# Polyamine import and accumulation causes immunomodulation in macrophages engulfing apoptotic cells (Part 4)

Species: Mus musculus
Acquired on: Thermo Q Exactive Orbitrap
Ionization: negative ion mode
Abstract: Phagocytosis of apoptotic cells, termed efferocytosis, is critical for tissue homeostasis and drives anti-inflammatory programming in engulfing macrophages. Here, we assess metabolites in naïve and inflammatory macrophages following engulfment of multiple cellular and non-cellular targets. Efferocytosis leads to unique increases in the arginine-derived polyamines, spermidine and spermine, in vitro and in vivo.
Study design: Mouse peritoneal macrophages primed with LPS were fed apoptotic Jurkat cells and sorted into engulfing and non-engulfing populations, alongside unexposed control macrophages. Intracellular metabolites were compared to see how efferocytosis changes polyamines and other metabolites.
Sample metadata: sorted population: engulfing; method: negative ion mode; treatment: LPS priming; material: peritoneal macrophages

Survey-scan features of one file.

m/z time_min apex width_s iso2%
700.936 0.78 2.6e4 4 -
800.960 0.78 2.5e4 10 -
633.937 0.78 2.5e4 4 -
621.979 0.78 2.3e4 3 -
575.996 0.78 2.2e4 2 -
136.006 0.78 2.1e4 2 -
599.944 0.79 3.4e4 8 -
766.969 0.79 3.3e4 9 -
621.956 0.79 3.2e4 7 -
703.957 0.79 3.1e4 10 -
690.991 0.79 2.8e4 8 -
808.944 0.79 2.8e4 11 -
404.003 0.79 2.8e4 10 -
862.992 0.79 1.9e4 4 -
752.948 0.79 1.7e4 3 -
860.959 0.79 7.9e4 8 -
890.948 0.79 2.9e4 10 -
670.945 0.79 2.2e4 4 -
828.999 0.79 2.2e4 5 -
763.951 0.79 2.0e4 2 -
568.964 0.80 2.8e4 6 -
496.009 0.80 1.8e4 7 -
539.021 0.81 3.7e4 12 -
322.995 0.81 2.0e4 4 -
67.986 0.81 1.7e4 4 -
359.998 0.81 1.2e5 14 -
634.993 0.81 1.2e5 9 -
442.002 0.81 9.5e4 14 -
524.004 0.81 8.6e4 12 -
688.010 0.81 5.5e4 10 -
956.977 0.81 4.9e4 11 -
718.956 0.81 3.9e4 10 -
970.992 0.81 3.8e4 10 -
636.952 0.81 3.7e4 9 -
591.991 0.81 3.5e4 10 -
787.998 0.81 3.4e4 6 -
716.041 0.81 3.4e4 8 -
664.993 0.81 3.1e4 8 -
621.024 0.81 2.8e4 7 -
305.041 0.81 2.5e4 5 -
841.965 0.81 2.2e4 4 -
115.919 0.81 1.9e4 3 -
636.474 0.81 1.8e4 5 -
155.031 0.81 1.7e4 4 -
155.045 0.81 1.6e4 2 -
606.007 0.82 6.7e4 12 -
942.961 0.82 5.3e4 9 -
705.995 0.82 3.4e4 8 -
672.001 0.82 2.7e4 7 -
223.031 0.82 2.6e4 5 -
784.029 0.82 2.3e4 4 -
132.922 0.82 2.1e4 6 -
659.979 0.82 1.6e4 4 -
157.061 0.82 1.6e4 2 -
836.999 0.83 4.2e4 5 -
851.012 0.83 7.5e4 7 -
754.996 0.83 7.3e4 8 -
360.999 0.83 3.2e4 12 -
773.981 0.83 2.8e4 7 -
918.998 0.83 2.8e4 5 -
855.982 0.83 2.7e4 4 -
826.963 0.83 2.5e4 7 -
443.003 0.83 2.1e4 5 -
635.997 0.83 2.0e4 5 -
554.990 0.83 1.9e4 5 -
404.998 0.83 1.9e4 4 -
579.004 0.83 1.8e4 3 -
68.781 0.83 1.8e4 3 -
552.990 0.84 1.6e5 12 -
672.993 0.84 1.5e5 9 -
538.020 0.84 1.3e5 12 -
649.009 0.84 7.3e4 13 -
702.981 0.84 6.9e4 9 -
375.015 0.84 6.8e4 13 -
634.038 0.84 6.8e4 9 -
702.026 0.84 5.3e4 11 -
509.989 0.84 3.9e4 12 -
740.980 0.84 3.6e4 7 -
933.014 0.84 3.3e4 6 -
746.995 0.84 2.9e4 7 -
739.987 0.84 2.6e4 3 -
322.000 0.84 2.5e4 8 -
525.005 0.84 2.0e4 5 -
655.948 0.84 2.0e4 4 -
715.038 0.84 1.7e5 10 -
769.010 0.84 1.1e5 8 -
658.978 0.84 7.4e4 9 -
716.996 0.84 7.3e4 9 -
486.006 0.84 3.1e4 9 -
497.001 0.84 2.1e4 4 -
554.949 0.84 1.9e4 3 -
829.982 0.84 1.9e4 4 -
127.009 0.84 1.7e4 2 -
372.986 0.84 1.6e4 5 -
130.086 0.85 1.5e5 5 -
126.995 0.85 1.3e5 7 -
783.026 0.85 9.8e4 9 -
865.028 0.85 4.5e4 7 -
797.041 0.85 4.3e4 8 -
644.961 0.85 4.3e4 9 -
